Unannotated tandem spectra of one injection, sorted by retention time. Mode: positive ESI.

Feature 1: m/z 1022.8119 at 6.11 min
233.161 (18)
291.226 (18)
349.176 (14)
407.155 (15)
465.127 (12)
523.210 (11)
581.305 (13)
639.338 (10)
697.317 (8)
1005.603 (100)
1006.599 (46)

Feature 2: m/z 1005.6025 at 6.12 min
233.229 (100)
291.269 (52)
349.163 (48)
407.318 (96)
465.325 (58)
523.101 (47)
580.834 (21)
581.472 (55)
639.321 (24)
697.148 (27)
697.803 (15)
755.240 (16)
813.455 (43)
947.800 (25)

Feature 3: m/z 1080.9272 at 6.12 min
233.202 (16)
291.206 (18)
349.184 (18)
407.239 (17)
465.272 (13)
523.470 (10)
581.287 (14)
639.319 (10)
697.397 (10)
755.610 (5)
813.414 (5)
1062.959 (7)
1063.627 (100)
1064.663 (45)

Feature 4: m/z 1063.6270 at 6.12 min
231.188 (26)
233.258 (100)
291.236 (92)
349.227 (88)
407.207 (39)
465.370 (53)
523.412 (49)
599.544 (23)
639.306 (39)
657.724 (25)
697.650 (46)
755.288 (34)
773.630 (48)
813.443 (85)

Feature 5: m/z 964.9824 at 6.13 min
233.261 (16)
291.324 (15)
349.163 (17)
407.212 (13)
465.267 (14)
523.285 (11)
581.350 (10)
639.367 (5)
697.302 (4)
947.573 (100)
948.663 (41)

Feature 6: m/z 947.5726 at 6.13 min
233.212 (100)
291.204 (92)
349.268 (79)
407.229 (69)
465.195 (81)
523.296 (74)
581.182 (53)
599.413 (26)
639.147 (30)
657.557 (31)
697.265 (33)
715.520 (20)
773.511 (18)
889.964 (18)

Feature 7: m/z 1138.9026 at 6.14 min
233.235 (12)
291.281 (17)
349.248 (16)
407.108 (23)
465.304 (17)
523.261 (18)
581.273 (15)
639.432 (16)
697.270 (12)
755.272 (9)
813.366 (7)
1121.676 (100)
1122.680 (44)
1135.960 (6)

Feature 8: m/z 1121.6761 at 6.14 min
233.178 (46)
331.184 (25)
349.271 (100)
407.346 (57)
425.358 (18)
465.252 (65)
512.408 (18)
523.490 (28)
581.322 (26)
639.422 (46)
755.141 (17)
947.438 (26)
1063.157 (19)
1064.758 (19)

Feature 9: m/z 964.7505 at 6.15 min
233.182 (16)
291.099 (17)
349.152 (12)
407.184 (15)
465.146 (12)
523.232 (9)
581.318 (11)
639.233 (6)
697.303 (4)
947.563 (100)
948.547 (35)

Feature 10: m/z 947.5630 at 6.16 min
233.253 (100)
291.272 (94)
349.152 (93)
407.273 (86)
425.426 (21)
465.298 (61)
483.421 (16)
523.342 (39)
541.375 (22)
581.189 (57)
639.275 (51)
697.277 (20)
755.429 (25)
889.580 (24)

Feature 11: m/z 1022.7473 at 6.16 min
233.117 (16)
291.161 (18)
349.084 (18)
407.112 (14)
465.142 (12)
523.247 (13)
581.350 (12)
639.204 (10)
640.275 (4)
697.224 (8)
755.368 (4)
1005.508 (100)
1006.665 (45)

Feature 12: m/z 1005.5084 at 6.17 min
233.213 (100)
291.287 (72)
349.261 (61)
407.237 (53)
425.463 (15)
465.256 (59)
522.701 (13)
523.319 (46)
581.559 (41)
639.303 (50)
657.522 (18)
697.248 (24)
947.727 (25)
988.556 (15)

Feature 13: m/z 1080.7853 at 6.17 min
233.142 (11)
291.157 (18)
349.169 (18)
407.210 (16)
465.291 (14)
523.207 (13)
581.382 (11)
639.539 (10)
697.455 (7)
755.422 (10)
813.435 (6)
871.533 (4)
1063.649 (100)
1064.749 (41)

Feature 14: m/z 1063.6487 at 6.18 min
231.145 (20)
291.335 (64)
349.105 (43)
465.257 (100)
483.456 (37)
581.522 (51)
599.733 (27)
639.404 (57)
697.689 (35)
715.279 (25)
755.826 (24)
770.038 (20)
831.705 (18)
1005.674 (25)

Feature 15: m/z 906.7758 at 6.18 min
291.197 (17)
349.285 (13)
407.210 (14)
465.286 (11)
523.270 (10)
581.315 (6)
639.300 (5)
889.556 (100)
890.548 (47)

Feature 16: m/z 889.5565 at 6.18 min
233.168 (79)
291.126 (86)
349.196 (90)
407.112 (100)
425.433 (14)
465.275 (66)
483.404 (13)
523.183 (53)
541.517 (20)
581.190 (32)
599.496 (17)
639.354 (60)
755.355 (19)
831.580 (19)

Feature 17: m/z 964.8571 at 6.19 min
233.204 (15)
291.134 (17)
349.146 (15)
407.122 (13)
465.121 (11)
523.260 (8)
581.246 (7)
639.272 (6)
697.336 (4)
947.570 (100)
948.644 (39)

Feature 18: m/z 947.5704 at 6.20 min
233.231 (92)
291.112 (100)
349.359 (73)
407.317 (81)
425.354 (17)
465.140 (69)
483.584 (21)
523.278 (65)
581.162 (28)
599.308 (25)
639.533 (31)
657.483 (17)
697.282 (37)
889.491 (26)

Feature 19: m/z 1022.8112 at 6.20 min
233.136 (13)
291.260 (17)
349.179 (18)
407.240 (13)
465.420 (9)
523.190 (11)
581.351 (12)
639.326 (8)
697.308 (6)
1005.480 (100)
1006.582 (40)

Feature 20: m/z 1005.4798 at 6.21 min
233.166 (78)
291.141 (71)
349.173 (94)
407.045 (100)
465.332 (59)
523.190 (67)
541.459 (21)
581.372 (36)
639.393 (65)
697.013 (18)
715.485 (32)
754.664 (16)
755.333 (63)
929.564 (16)

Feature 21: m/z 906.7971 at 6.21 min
233.122 (16)
291.148 (15)
349.243 (12)
407.209 (12)
465.167 (12)
523.158 (8)
581.300 (6)
639.317 (5)
889.436 (100)
890.467 (39)

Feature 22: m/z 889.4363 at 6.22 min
231.283 (21)
233.134 (85)
291.118 (99)
349.236 (96)
367.403 (18)
407.174 (100)
465.332 (62)
523.238 (54)
541.410 (19)
581.416 (33)
599.530 (19)
639.435 (63)
697.261 (24)
773.465 (22)

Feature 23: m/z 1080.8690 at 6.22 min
233.118 (17)
291.191 (19)
349.152 (16)
407.197 (21)
465.116 (14)
523.256 (13)
581.284 (9)
582.372 (4)
639.268 (12)
697.220 (8)
755.285 (10)
813.319 (6)
1063.578 (100)
1064.685 (44)

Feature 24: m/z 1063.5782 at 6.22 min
231.183 (26)
233.226 (57)
291.052 (33)
349.102 (46)
407.166 (100)
465.255 (98)
523.320 (49)
581.330 (58)
599.497 (24)
639.106 (37)
715.629 (29)
755.343 (41)
773.825 (61)
1005.824 (43)

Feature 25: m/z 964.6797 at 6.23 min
233.158 (15)
291.151 (13)
349.142 (15)
407.196 (15)
465.228 (11)
523.246 (10)
581.266 (10)
639.325 (8)
697.385 (5)
947.568 (100)
948.696 (33)

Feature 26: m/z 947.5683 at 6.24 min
233.177 (66)
291.254 (93)
349.206 (97)
407.223 (79)
465.318 (100)
523.405 (65)
541.460 (30)
581.267 (85)
599.495 (19)
639.502 (50)
657.497 (23)
697.522 (31)
715.292 (25)
889.524 (40)

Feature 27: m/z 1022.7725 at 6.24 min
233.274 (16)
291.124 (18)
349.149 (17)
407.108 (19)
465.180 (15)
523.216 (12)
541.534 (5)
581.331 (8)
639.228 (10)
697.383 (7)
755.226 (6)
1005.552 (100)
1006.594 (43)

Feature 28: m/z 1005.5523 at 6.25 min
233.146 (100)
291.095 (54)
349.395 (38)
407.175 (24)
465.264 (69)
483.446 (20)
523.483 (41)
541.499 (27)
581.239 (21)
599.550 (14)
639.062 (41)
697.288 (38)
947.729 (15)
987.787 (18)

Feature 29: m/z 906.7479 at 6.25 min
233.185 (16)
291.157 (17)
349.227 (11)
407.157 (15)
465.127 (10)
523.219 (10)
581.344 (8)
639.322 (5)
697.364 (4)
889.500 (100)
890.468 (38)

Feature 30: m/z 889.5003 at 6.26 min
291.258 (100)
349.223 (84)
350.213 (19)
407.265 (65)
425.433 (16)
465.214 (84)
523.376 (69)
541.287 (16)
581.272 (47)
599.525 (16)
639.457 (27)
657.439 (20)
697.325 (25)
831.603 (33)

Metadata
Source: Natrarchaeobius haloalkaliphilus
Acquired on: LTQ XL
Setting: hypersaline lake isolate
Material: archaeal biomass lipid extract
Title: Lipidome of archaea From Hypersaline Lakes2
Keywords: amylolytic natronoarchaea, sulfur-respiring haloarchaea, hypersaline lakes, lipids, archaea
Accession: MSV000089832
